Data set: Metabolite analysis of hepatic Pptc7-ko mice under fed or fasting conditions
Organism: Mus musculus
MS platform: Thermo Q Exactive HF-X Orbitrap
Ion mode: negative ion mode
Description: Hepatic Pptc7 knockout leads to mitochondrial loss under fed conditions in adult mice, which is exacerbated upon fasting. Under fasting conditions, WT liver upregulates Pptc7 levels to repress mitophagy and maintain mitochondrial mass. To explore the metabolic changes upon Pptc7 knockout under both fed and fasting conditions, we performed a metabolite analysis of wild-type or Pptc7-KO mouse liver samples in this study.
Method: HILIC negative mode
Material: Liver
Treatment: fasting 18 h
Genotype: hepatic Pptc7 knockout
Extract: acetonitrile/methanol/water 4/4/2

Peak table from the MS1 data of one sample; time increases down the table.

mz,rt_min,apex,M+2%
150.9201,1.60,1.8e6,-
198.9036,1.60,1.7e6,-
243.8990,1.60,1.7e6,-
502.8503,1.60,1.6e6,-
332.8949,1.60,1.5e6,-
571.8538,1.60,1.3e6,-
214.9065,1.60,1.3e6,-
176.9233,1.60,1.1e6,-
587.8280,1.60,1.1e6,-
250.8915,1.60,1.0e6,-
245.8944,1.60,8.7e5,-
152.9183,1.60,8.4e5,-
294.9851,1.60,6.4e5,-
161.9127,1.61,4.1e6,-
162.9390,1.61,4.0e6,-
248.8933,1.61,2.1e6,-
599.2634,1.61,1.2e6,-
597.2466,1.61,9.4e5,-
668.2447,1.61,8.2e5,-
134.8936,1.61,8.0e5,-
147.9620,1.62,8.4e5,-
185.8892,1.65,7.7e5,-
227.9967,1.68,6.8e5,-
254.1007,1.69,8.4e5,-
151.0061,1.70,1.4e6,-
142.0193,1.71,1.8e6,-
225.9667,1.71,7.4e5,-
329.0303,1.71,6.1e5,-
377.0909,1.72,2.7e6,-
223.0195,1.72,1.6e6,-
214.1443,1.73,6.5e5,-
208.0466,1.73,2.1e6,-
337.0385,1.77,1.6e6,-
503.2652,1.78,1.5e6,-
172.0066,1.78,6.9e5,-
80.9641,1.80,1.4e6,-
157.9620,1.81,1.3e6,-
241.9406,1.81,9.0e5,-
79.9563,1.82,1.6e6,-
72.9920,1.85,2.2e6,-
135.9700,1.86,3.2e6,-
100.0030,1.86,1.0e6,-
137.0347,1.86,8.7e5,-
209.0119,1.86,6.6e5,-
84.9501,1.87,3.6e6,-
457.2806,1.87,1.9e6,-
455.2648,1.87,1.8e6,-
91.0291,1.87,1.2e6,-
429.2492,1.87,8.2e5,-
122.0318,1.87,7.9e5,-
119.9750,1.87,4.1e6,-
129.0183,1.87,2.4e6,-
85.0033,1.87,2.2e6,-
205.0347,1.87,1.9e6,-
133.0497,1.87,1.0e6,-
431.2647,1.90,7.7e5,-
244.1372,1.91,1.9e6,-
596.2879,1.91,1.6e6,-
165.0549,1.91,8.4e5,-
188.0710,1.91,6.4e5,-
94.9796,1.92,5.0e6,-
151.0392,1.92,7.3e5,-
85.0648,1.92,6.3e5,-
143.0704,1.93,1.1e6,-
145.0497,1.93,8.2e5,-
159.1017,1.94,2.4e6,-
180.0328,1.94,2.3e6,-
447.2054,1.94,7.8e5,-
351.2178,1.95,5.4e6,-
517.2835,1.95,9.0e5,-
209.0450,1.95,6.5e5,-
124.0063,1.96,4.0e6,-
155.0452,1.99,1.7e6,-
210.0435,2.00,3.5e6,-
208.0644,2.00,1.3e6,-
151.0603,2.01,2.6e6,-
452.8715,2.01,6.5e5,-
129.0547,2.02,3.0e6,-
80.9157,2.02,7.0e5,-
94.9796,2.03,5.5e6,-
85.0032,2.03,2.2e6,-
286.0414,2.03,6.9e5,-
256.1914,2.04,2.2e6,-
197.0422,2.04,2.2e6,-
555.2724,2.04,1.2e6,-
887.5572,2.05,1.6e6,-
254.1759,2.05,1.5e6,-
507.2725,2.05,1.5e6,-
345.1703,2.05,1.2e6,-
509.2887,2.05,1.1e6,-
350.2051,2.05,9.9e5,-
137.9856,2.06,2.3e6,-
119.9750,2.07,3.9e6,-
150.0009,2.07,1.1e6,-
349.2017,2.08,4.0e6,-
202.0326,2.08,1.2e6,-
199.0581,2.09,1.5e6,-
530.2792,2.09,1.2e6,-
273.9848,2.09,8.4e5,-
129.0547,2.10,4.6e6,-
